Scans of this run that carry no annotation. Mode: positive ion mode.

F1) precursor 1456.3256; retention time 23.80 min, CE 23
MZ=1075.058|INT=100.0 MZ=566.655|INT=99.8 MZ=795.173|INT=96.3 MZ=314.929|INT=87.7 MZ=171.983|INT=82.7

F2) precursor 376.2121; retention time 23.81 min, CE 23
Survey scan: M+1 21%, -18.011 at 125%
MZ=292.330|INT=100.0 MZ=52.743|INT=95.1 MZ=270.134|INT=88.4 MZ=283.708|INT=88.3 MZ=199.709|INT=87.5
MZ=86.387|INT=87.2 MZ=60.368|INT=86.2 MZ=87.540|INT=84.8 MZ=119.622|INT=84.4 MZ=64.510|INT=83.9
MZ=148.580|INT=81.4 MZ=63.411|INT=77.3 MZ=88.788|INT=73.1

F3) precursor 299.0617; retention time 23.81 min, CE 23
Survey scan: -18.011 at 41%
MZ=299.063|INT=100.0 MZ=146.934|INT=87.8 MZ=137.994|INT=76.8 MZ=78.048|INT=75.7

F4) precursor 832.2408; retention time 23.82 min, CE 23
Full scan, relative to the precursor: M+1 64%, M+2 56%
MZ=355.070|INT=100.0 MZ=299.063|INT=30.0 MZ=429.088|INT=22.6 MZ=221.085|INT=18.6 MZ=239.095|INT=17.2
MZ=415.037|INT=16.5 MZ=281.052|INT=13.1 MZ=582.810|INT=8.7 MZ=503.108|INT=8.1 MZ=359.029|INT=8.1
MZ=213.062|INT=7.8 MZ=431.216|INT=7.5 MZ=717.034|INT=7.1 MZ=506.306|INT=6.7 MZ=132.170|INT=6.2
MZ=127.030|INT=6.1

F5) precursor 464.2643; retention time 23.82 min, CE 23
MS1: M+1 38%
MZ=271.271|INT=100.0 MZ=125.095|INT=92.9 MZ=55.954|INT=89.9 MZ=156.190|INT=86.3 MZ=101.911|INT=83.9
MZ=87.868|INT=80.1

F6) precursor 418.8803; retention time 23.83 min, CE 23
MZ=350.892|INT=100.0 MZ=51.027|INT=51.4 MZ=104.059|INT=47.4 MZ=78.999|INT=44.7 MZ=294.211|INT=40.6
MZ=194.863|INT=40.0 MZ=56.969|INT=39.2

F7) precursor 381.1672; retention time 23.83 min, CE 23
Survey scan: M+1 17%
MZ=381.167|INT=100.0 MZ=203.085|INT=37.0 MZ=335.290|INT=8.2 MZ=124.068|INT=7.1 MZ=368.867|INT=7.0
MZ=110.870|INT=6.9 MZ=307.176|INT=6.5

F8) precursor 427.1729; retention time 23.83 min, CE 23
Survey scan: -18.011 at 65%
MZ=427.174|INT=100.0 MZ=341.141|INT=14.9 MZ=65.083|INT=14.5 MZ=83.060|INT=14.0 MZ=50.907|INT=13.3

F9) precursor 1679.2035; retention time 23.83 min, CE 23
MZ=878.847|INT=100.0 MZ=1372.425|INT=95.0 MZ=228.529|INT=85.0 MZ=367.785|INT=84.9 MZ=251.967|INT=80.8
MZ=1146.175|INT=79.5 MZ=272.418|INT=78.4 MZ=251.542|INT=77.8 MZ=167.915|INT=77.5 MZ=522.928|INT=72.1

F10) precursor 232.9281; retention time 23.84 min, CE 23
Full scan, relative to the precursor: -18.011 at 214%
MZ=232.928|INT=100.0 MZ=224.046|INT=86.6 MZ=107.856|INT=81.1

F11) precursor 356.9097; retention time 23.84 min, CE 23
MZ=126.141|INT=100.0 MZ=287.008|INT=91.4 MZ=341.356|INT=90.0 MZ=268.993|INT=89.9

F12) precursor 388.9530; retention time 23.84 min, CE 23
MZ=256.243|INT=100.0 MZ=82.956|INT=85.1 MZ=299.281|INT=83.1 MZ=194.914|INT=80.3 MZ=298.902|INT=80.3

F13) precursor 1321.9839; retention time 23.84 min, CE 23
MZ=1321.983|INT=100.0 MZ=710.007|INT=18.2 MZ=176.216|INT=17.5 MZ=179.885|INT=17.4 MZ=614.992|INT=17.2
MZ=256.106|INT=16.6 MZ=292.919|INT=15.3

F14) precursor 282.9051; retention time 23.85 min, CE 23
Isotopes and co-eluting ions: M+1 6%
MZ=58.939|INT=100.0 MZ=144.097|INT=97.4 MZ=281.335|INT=92.7 MZ=66.074|INT=85.0

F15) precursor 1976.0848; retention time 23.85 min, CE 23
MZ=1072.711|INT=100.0 MZ=678.503|INT=96.8 MZ=1719.585|INT=96.7 MZ=912.318|INT=89.7 MZ=483.077|INT=87.1
MZ=425.720|INT=84.2 MZ=775.842|INT=82.7 MZ=233.606|INT=74.6 MZ=310.247|INT=71.5

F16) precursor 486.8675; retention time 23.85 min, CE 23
MZ=350.890|INT=100.0 MZ=338.345|INT=72.4 MZ=311.795|INT=64.1 MZ=160.018|INT=63.2 MZ=113.125|INT=58.1

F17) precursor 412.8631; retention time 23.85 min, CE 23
MZ=282.905|INT=100.0 MZ=166.192|INT=55.4 MZ=389.196|INT=43.1 MZ=249.995|INT=39.6 MZ=74.007|INT=38.3

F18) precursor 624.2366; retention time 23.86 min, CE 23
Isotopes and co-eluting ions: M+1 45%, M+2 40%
MZ=332.009|INT=100.0 MZ=373.001|INT=94.0 MZ=541.586|INT=84.7 MZ=239.095|INT=84.5 MZ=118.157|INT=83.5
MZ=258.095|INT=71.9

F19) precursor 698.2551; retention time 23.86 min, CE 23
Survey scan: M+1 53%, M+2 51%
MZ=369.122|INT=100.0 MZ=239.095|INT=98.5 MZ=295.103|INT=91.4 MZ=221.084|INT=57.2 MZ=325.150|INT=42.0
MZ=365.743|INT=38.7 MZ=622.713|INT=37.0 MZ=344.295|INT=35.0 MZ=490.862|INT=34.2 MZ=127.862|INT=33.5
MZ=97.033|INT=32.7 MZ=299.063|INT=32.7 MZ=197.987|INT=32.0 MZ=438.971|INT=31.7 MZ=684.211|INT=31.1

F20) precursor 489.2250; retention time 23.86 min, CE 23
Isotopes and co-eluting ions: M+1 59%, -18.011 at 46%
MZ=489.225|INT=100.0 MZ=453.428|INT=6.8 MZ=484.034|INT=6.6 MZ=390.408|INT=6.5 MZ=352.047|INT=6.3

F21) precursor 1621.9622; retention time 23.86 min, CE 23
MZ=1621.966|INT=100.0 MZ=624.371|INT=22.0 MZ=1354.525|INT=20.3 MZ=410.964|INT=19.5 MZ=904.785|INT=16.3
MZ=1217.206|INT=16.1 MZ=318.581|INT=15.9 MZ=249.771|INT=15.8 MZ=174.306|INT=14.8 MZ=213.692|INT=14.4
MZ=225.232|INT=14.3

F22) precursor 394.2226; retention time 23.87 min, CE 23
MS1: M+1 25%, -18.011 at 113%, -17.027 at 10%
MZ=184.821|INT=100.0 MZ=212.957|INT=96.0 MZ=388.392|INT=94.2

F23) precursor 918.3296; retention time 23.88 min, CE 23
MZ=293.965|INT=100.0 MZ=132.120|INT=96.2 MZ=472.000|INT=94.1 MZ=810.360|INT=92.2 MZ=620.893|INT=91.3
MZ=780.129|INT=85.7 MZ=199.165|INT=84.5 MZ=149.024|INT=84.1 MZ=596.262|INT=78.6

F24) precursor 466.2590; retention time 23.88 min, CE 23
MZ=203.086|INT=100.0 MZ=85.891|INT=24.8 MZ=406.004|INT=22.6 MZ=223.017|INT=19.9

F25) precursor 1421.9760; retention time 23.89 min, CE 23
MZ=1421.970|INT=100.0 MZ=306.566|INT=13.1 MZ=288.178|INT=12.3 MZ=275.226|INT=11.6

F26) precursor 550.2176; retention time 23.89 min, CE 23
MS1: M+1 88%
MZ=274.950|INT=100.0 MZ=165.213|INT=96.5 MZ=348.711|INT=95.7 MZ=98.135|INT=87.6 MZ=116.083|INT=84.7
MZ=488.664|INT=82.1 MZ=147.868|INT=80.6 MZ=500.779|INT=79.4 MZ=171.905|INT=79.1 MZ=95.935|INT=77.6

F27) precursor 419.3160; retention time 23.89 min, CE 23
MZ=202.065|INT=100.0 MZ=282.906|INT=83.3 MZ=407.420|INT=66.8 MZ=73.901|INT=61.2 MZ=86.929|INT=60.9
MZ=106.924|INT=59.8 MZ=213.981|INT=58.7 MZ=92.934|INT=55.2

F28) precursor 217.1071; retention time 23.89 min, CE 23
MZ=217.106|INT=100.0 MZ=155.070|INT=39.2 MZ=82.986|INT=20.9 MZ=179.208|INT=19.8

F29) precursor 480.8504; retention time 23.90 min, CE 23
MZ=66.024|INT=100.0 MZ=350.893|INT=89.2 MZ=207.101|INT=81.0 MZ=56.085|INT=74.4

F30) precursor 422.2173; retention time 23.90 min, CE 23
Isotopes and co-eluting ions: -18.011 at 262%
MZ=73.168|INT=100.0 MZ=123.271|INT=99.5 MZ=51.390|INT=88.4 MZ=281.057|INT=88.3 MZ=57.218|INT=86.8
MZ=181.229|INT=85.3 MZ=152.695|INT=83.8 MZ=68.034|INT=81.8 MZ=157.375|INT=79.4 MZ=91.706|INT=79.3
MZ=65.817|INT=77.9

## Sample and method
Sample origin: Homo sapiens
Mass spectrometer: Thermo Orbitrap Exploris 240
Study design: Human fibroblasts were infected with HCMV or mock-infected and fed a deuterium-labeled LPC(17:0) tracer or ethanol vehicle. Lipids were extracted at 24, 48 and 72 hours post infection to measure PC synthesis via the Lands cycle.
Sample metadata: treatment: mock infection; time: 48 hours post infection; material: cultured fibroblast cells; strain: HFF-hTERT fibroblasts
Project: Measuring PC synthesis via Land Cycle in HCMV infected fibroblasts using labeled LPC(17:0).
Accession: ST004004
